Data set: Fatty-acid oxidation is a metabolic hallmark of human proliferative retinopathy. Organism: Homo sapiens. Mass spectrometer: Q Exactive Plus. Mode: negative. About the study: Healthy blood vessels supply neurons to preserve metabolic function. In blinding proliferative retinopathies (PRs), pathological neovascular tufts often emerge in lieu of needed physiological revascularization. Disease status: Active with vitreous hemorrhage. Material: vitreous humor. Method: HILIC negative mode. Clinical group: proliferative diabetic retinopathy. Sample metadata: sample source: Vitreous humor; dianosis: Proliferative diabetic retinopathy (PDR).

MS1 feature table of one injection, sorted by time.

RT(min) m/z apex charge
1.53 185.043 2.2e5 -
1.53 245.064 2.1e5 -
1.53 224.032 1.8e5 -
1.53 129.019 1.8e5 -
1.53 301.006 1.5e5 -
1.53 201.989 1.5e5 -
1.53 215.005 1.4e5 -
1.54 137.036 1.4e6 -
1.54 90.986 1.2e6 -
1.54 83.014 2.7e5 -
1.54 111.020 1.2e6 -
1.54 264.160 5.7e5 -
1.54 258.056 2.2e5 -
1.54 154.062 1.6e5 -
1.54 328.133 2.1e5 -
1.54 129.019 1.8e5 -
1.55 127.051 1.4e5 -
1.56 143.035 9.3e5 -
1.56 256.059 6.8e5 1
1.57 171.078 4.8e5 -
1.57 114.028 1.8e5 -
1.57 90.986 1.1e6 -
1.57 90.028 2.1e5 -
1.57 133.051 1.9e5 -
1.58 131.035 9.3e5 -
1.58 100.934 7.8e5 -
1.58 136.040 6.4e5 1
1.58 202.109 1.5e5 -
1.58 212.058 2.2e5 -
1.59 90.986 1.2e6 -
1.59 143.046 3.3e5 -
1.59 233.078 3.0e5 -
1.59 187.038 2.3e5 -
1.59 137.036 1.6e6 -
1.59 154.947 1.1e6 -
1.59 83.014 2.7e5 -
1.59 339.112 2.6e5 -
1.59 220.083 2.1e5 -
1.59 194.057 2.0e5 -
1.59 141.001 1.6e5 -
1.60 143.035 1.3e6 -
1.60 329.099 1.9e5 -
1.60 164.035 1.5e5 -
1.60 129.019 1.4e5 -
1.61 152.065 1.0e6 -
1.61 100.934 7.7e5 -
1.61 269.078 5.4e5 -
1.61 141.001 1.7e5 -
1.61 197.067 1.5e5 -
1.61 222.098 1.3e6 -
1.61 305.055 5.0e5 -
1.61 283.078 2.3e5 -
1.61 76.970 1.3e6 -
1.61 90.986 1.1e6 -
1.62 212.061 3.3e5 -
1.62 125.024 1.9e5 -
1.62 83.014 2.5e5 -
1.62 114.028 2.4e5 -
1.64 212.089 3.3e5 -
1.65 137.036 1.2e6 -
1.65 153.065 2.3e5 -
1.65 114.028 2.3e5 1
1.66 153.017 5.9e5 -
1.66 193.018 3.2e5 -
1.66 125.024 2.4e5 -
1.66 133.051 1.9e5 -
1.67 149.046 7.7e5 -
1.68 76.970 1.3e6 -
1.68 130.944 4.8e5 -
1.68 212.062 3.2e5 -
1.68 83.014 2.6e5 -
1.68 100.934 8.0e5 -
1.68 281.036 3.4e5 -
1.68 114.028 2.6e5 -
1.68 303.084 2.0e5 -
1.68 112.023 1.5e5 -
1.68 423.126 1.4e5 -
1.70 279.039 9.3e5 -
1.70 244.065 6.7e5 -
1.70 201.042 3.6e5 -
1.70 306.058 3.3e5 -
1.70 202.035 1.8e5 -
1.70 302.045 2.8e5 -
1.71 98.036 4.3e5 -
1.72 76.970 1.0e6 -
1.72 115.015 3.1e5 -
1.72 169.073 2.1e5 -
1.74 130.944 5.3e5 -
1.75 87.009 7.9e5 -
1.75 83.014 2.7e5 -
1.75 94.981 1.4e6 -
1.75 86.000 5.4e5 -
1.76 85.029 1.6e6 -
1.76 153.017 7.3e5 -
1.76 131.035 1.7e6 -
1.76 87.009 8.3e5 1
1.76 114.028 5.1e5 -
1.76 125.024 3.9e5 -
1.76 238.039 2.3e5 -
1.76 212.059 1.6e5 -
1.77 95.014 7.0e5 -
1.78 100.934 8.7e5 -
1.78 219.046 4.6e5 -
1.78 212.092 2.0e5 -
1.78 179.048 1.9e5 -
1.79 87.009 1.2e6 -
1.79 168.042 1.4e5 -
1.79 217.048 1.5e6 -
1.79 153.017 7.7e5 -
1.79 222.135 1.7e5 -
1.79 244.094 2.7e5 -
1.80 83.014 3.5e5 -
1.80 181.065 2.0e5 -
1.81 125.024 5.5e5 -
1.81 154.062 2.7e5 -
1.81 141.001 1.7e5 -
1.82 253.093 4.7e5 -
1.82 168.963 2.6e5 -
1.82 212.058 1.9e5 -
1.82 87.009 1.6e6 -
1.82 95.014 1.2e6 -
1.83 114.028 7.3e5 -
1.83 368.125 2.2e5 -
1.83 264.160 2.1e5 -
1.83 153.017 7.4e5 -
1.83 369.121 7.3e5 -
1.83 245.043 1.8e5 -
1.84 179.048 3.1e5 -
1.84 107.035 9.0e5 -
1.84 212.092 1.8e5 -
1.85 87.009 1.7e6 -
1.85 361.136 2.6e5 -
1.85 178.087 1.7e5 -
1.85 98.036 9.7e5 -
1.85 83.014 5.4e5 -
1.85 102.028 4.7e5 -
1.86 125.024 9.6e5 -
1.86 95.014 1.3e6 -
1.86 94.981 1.1e6 -
1.86 181.078 2.4e5 -
1.86 181.063 2.1e5 -
1.87 202.120 4.0e5 -
1.87 114.028 1.0e6 -
1.87 83.014 6.0e5 -
1.87 223.020 2.9e5 -
1.88 361.091 2.9e5 -
1.88 181.065 1.7e5 -
1.88 113.029 1.4e5 -
1.89 128.047 3.4e5 -
1.89 196.048 2.6e5 -
1.89 164.058 2.3e5 -
1.89 114.028 1.3e6 -
1.90 183.076 4.1e5 -
1.90 112.052 1.9e5 -
1.90 115.029 1.8e5 -
1.91 83.014 9.1e5 -
1.91 99.006 1.6e5 -
1.92 125.024 1.3e6 -
1.92 107.035 1.3e6 1
1.93 112.986 2.1e5 -
1.93 130.087 1.8e5 -
1.93 403.081 1.8e5 -
1.93 156.991 2.0e5 -
1.93 101.934 1.6e5 -
1.93 89.021 4.0e5 -
1.93 564.346 1.4e5 -
1.94 212.089 2.4e5 -
1.94 217.038 1.6e5 -
1.94 125.024 1.6e6 -
1.94 150.049 2.6e5 -
1.95 107.035 1.4e6 -
1.95 264.072 1.5e5 -
1.95 101.021 1.9e5 -
1.96 103.029 1.9e5 -
1.96 212.061 2.3e5 -
1.96 179.070 1.7e5 -
1.96 385.081 1.4e5 -
1.97 435.297 2.5e5 -
1.97 179.002 2.4e5 -
1.97 228.160 1.8e5 -
1.97 119.039 2.1e5 -
1.97 125.024 1.7e6 1
1.97 153.017 7.8e5 -
1.97 171.028 2.5e5 -
1.97 463.328 2.2e5 -
1.97 403.072 1.8e5 -
1.97 547.169 1.7e5 -
1.98 107.035 1.6e6 -
1.98 83.014 1.2e6 -
1.98 360.123 9.8e5 -
1.98 97.029 6.6e5 -
1.98 201.038 3.8e5 -
1.98 261.059 5.9e5 -
1.98 212.089 2.7e5 -
1.99 239.023 4.0e5 -
1.99 81.035 3.2e5 -
1.99 88.012 1.9e5 -
1.99 89.022 4.6e5 -
1.99 205.072 2.5e5 -
1.99 217.036 1.8e5 -
2.00 299.099 4.7e5 -
2.00 221.012 3.7e5 -
2.00 163.050 2.8e5 -
2.00 325.114 2.4e5 -
2.00 327.182 1.4e5 -
2.00 99.045 3.8e5 -
2.00 381.102 1.5e5 -
2.00 115.040 6.3e5 -
2.00 563.130 5.8e5 -
2.00 91.029 4.3e5 -
2.00 479.053 2.1e5 -
2.00 117.019 1.5e5 -
2.01 162.049 1.5e6 -
2.01 241.082 1.5e5 -
2.01 369.110 2.7e5 -
2.01 305.082 1.8e5 -
2.01 211.082 1.7e5 -
2.02 264.160 1.9e5 -
2.02 402.079 1.1e6 1
2.02 79.650 2.4e5 -
2.03 73.029 1.0e6 -
2.03 87.045 5.8e5 -
2.03 221.067 3.9e5 -
2.03 121.039 2.8e5 -
2.03 72.993 1.9e5 -
2.03 595.138 1.5e5 -
2.03 133.051 1.4e5 -
2.03 120.038 1.3e6 -
2.03 242.052 1.2e6 -
2.03 99.009 3.2e5 -
2.03 86.033 2.9e5 -
2.04 225.062 8.2e5 -
2.04 179.048 8.0e5 -
2.04 153.017 7.6e5 -
2.04 242.176 5.6e5 1
2.04 132.038 5.1e5 -
2.04 75.009 3.6e5 -
2.04 293.176 2.6e5 -
2.04 361.125 2.3e5 -
2.04 153.188 2.0e5 -
2.04 107.035 1.7e6 -
2.04 269.088 8.4e5 1
2.04 100.156 2.2e5 -
2.04 564.133 1.7e5 -
2.04 321.081 3.1e5 -
2.04 145.039 1.7e5 -
2.05 298.990 2.4e5 -
2.05 96.017 1.7e5 -
2.05 113.020 2.3e5 -
2.05 385.071 1.8e5 -
2.05 355.107 1.4e5 -
2.06 103.004 1.4e5 -
2.06 158.040 1.6e5 -
2.07 107.035 1.5e6 -
2.07 179.050 6.2e5 -
2.07 311.099 2.5e5 -
2.07 280.979 1.5e5 -
2.07 179.048 7.2e5 -
2.07 114.031 3.9e5 -
2.08 275.054 2.6e5 -
2.08 97.004 3.2e5 -
2.09 218.033 4.3e5 -
2.09 115.921 1.9e5 -
2.09 239.040 1.9e5 -
2.10 105.019 3.8e5 -
2.10 265.148 2.4e5 -
2.10 216.036 1.2e6 -
2.10 347.075 3.0e5 -
2.10 113.027 2.9e5 -
2.10 309.171 2.0e5 -
2.11 416.143 1.9e5 -
2.11 255.144 1.9e5 -
2.11 212.092 1.7e5 -
2.11 173.009 1.5e5 -
2.12 141.001 1.8e5 -
2.12 125.024 9.3e5 -
2.13 100.934 8.8e5 -
2.13 212.065 6.7e5 -
2.13 243.049 2.8e5 -
2.14 113.027 2.0e5 -
2.14 264.073 1.5e5 -
2.14 84.009 2.1e5 -
2.14 142.087 1.8e5 -
2.14 238.039 1.4e5 -
2.15 94.981 1.3e6 -
2.15 245.066 4.6e5 -
2.16 158.912 3.5e5 -
2.16 154.034 2.4e5 -
2.16 179.066 1.6e5 -
2.17 183.041 2.7e5 -
2.17 163.113 1.5e5 -
2.17 186.655 1.4e5 -
2.18 423.126 1.8e5 -
2.18 85.029 1.6e6 -
2.18 148.991 3.2e5 -
2.18 143.021 1.5e5 -
2.19 76.970 1.2e6 -
2.19 325.066 2.7e5 -
2.20 90.986 7.8e5 -
2.20 114.028 1.8e5 -
2.20 138.039 1.4e5 -
2.21 131.035 5.3e5 -
2.21 175.051 1.5e5 -
2.21 141.001 1.5e5 -
2.22 177.040 8.3e5 -
2.22 265.044 2.1e5 -
2.22 328.040 1.7e5 -
2.23 90.986 8.7e5 -
2.23 241.093 2.7e5 -
2.23 302.045 2.6e5 -
2.23 306.058 2.4e5 -
2.24 155.002 5.3e5 -
2.24 175.051 1.9e5 -
2.25 101.024 1.0e6 -
2.25 212.061 2.5e5 -
2.25 142.020 6.4e5 -
2.27 123.012 8.7e5 -
2.28 95.980 1.7e5 -
2.28 76.970 1.6e6 -
2.28 100.934 6.5e5 -
2.28 105.989 1.6e5 -
2.29 341.109 1.2e6 1
2.29 401.131 2.9e5 -
2.29 325.114 2.4e5 -
2.29 312.987 1.4e5 -
2.29 130.087 1.0e6 -
2.30 86.000 5.7e5 -
2.30 175.035 2.1e5 -
2.30 175.050 2.1e5 -
2.30 169.963 1.7e5 -
2.30 95.980 1.7e5 1
2.30 188.978 1.7e5 -
2.30 76.970 1.6e6 -
2.30 168.963 1.4e6 -
2.30 113.024 9.9e5 -
2.30 100.934 7.2e5 -
2.30 246.995 1.9e5 -
2.30 260.956 1.4e5 -
2.31 400.092 4.0e5 -
2.31 345.014 1.8e5 -
2.31 365.110 1.5e5 -
2.32 404.105 5.4e5 -
2.32 343.125 3.5e5 -
2.32 257.046 2.4e5 -
2.32 175.051 2.2e5 -
2.32 141.001 1.4e5 -
2.33 146.082 8.0e5 -
2.33 299.063 4.2e5 -
2.33 176.984 3.9e5 -
2.33 267.036 5.1e5 -
2.34 100.934 6.9e5 -
2.34 254.961 2.6e5 -
2.34 156.944 2.6e5 -
2.34 201.989 2.2e5 -
2.34 141.001 1.4e5 -
2.34 90.986 8.7e5 -
2.35 205.160 2.0e5 -
2.36 71.014 3.7e5 -
2.36 175.051 2.3e5 -
2.36 117.001 1.6e5 -
2.36 286.105 1.4e5 -
2.36 129.019 1.4e5 -
2.36 101.024 6.6e5 -
2.36 110.993 1.8e5 -
2.37 187.973 1.0e6 -
2.37 131.091 8.0e5 -
2.37 158.119 1.7e5 -
2.38 180.053 1.5e5 -
2.39 286.046 1.6e5 -
2.39 144.103 2.7e5 -
2.39 212.061 2.1e5 -
2.39 168.963 1.4e6 -
2.39 123.012 8.6e5 -
2.39 175.035 2.2e5 -
2.40 130.062 4.8e5 -
2.40 95.980 1.9e5 -
2.41 130.082 2.4e5 -
2.41 109.996 3.0e5 -
2.42 76.970 1.6e6 -
2.42 378.090 1.5e5 -
2.42 179.064 1.4e5 -
2.42 261.059 3.5e5 -
2.42 379.083 2.8e5 -
2.42 229.058 2.1e5 -
2.42 121.030 1.7e5 -
2.43 88.040 1.7e6 -
2.43 130.082 3.3e5 -
2.43 179.048 1.9e5 -
2.44 201.038 1.5e5 -
2.45 123.012 8.1e5 -
2.45 212.067 7.4e5 -
2.45 358.154 1.7e5 -
2.45 212.089 1.6e6 -
2.45 377.086 8.2e5 -
2.45 147.086 4.1e5 -
2.46 249.977 2.9e5 -
2.46 221.012 7.1e5 -
2.46 326.146 4.6e5 1
2.47 356.175 8.8e5 1
2.47 283.164 2.4e5 -
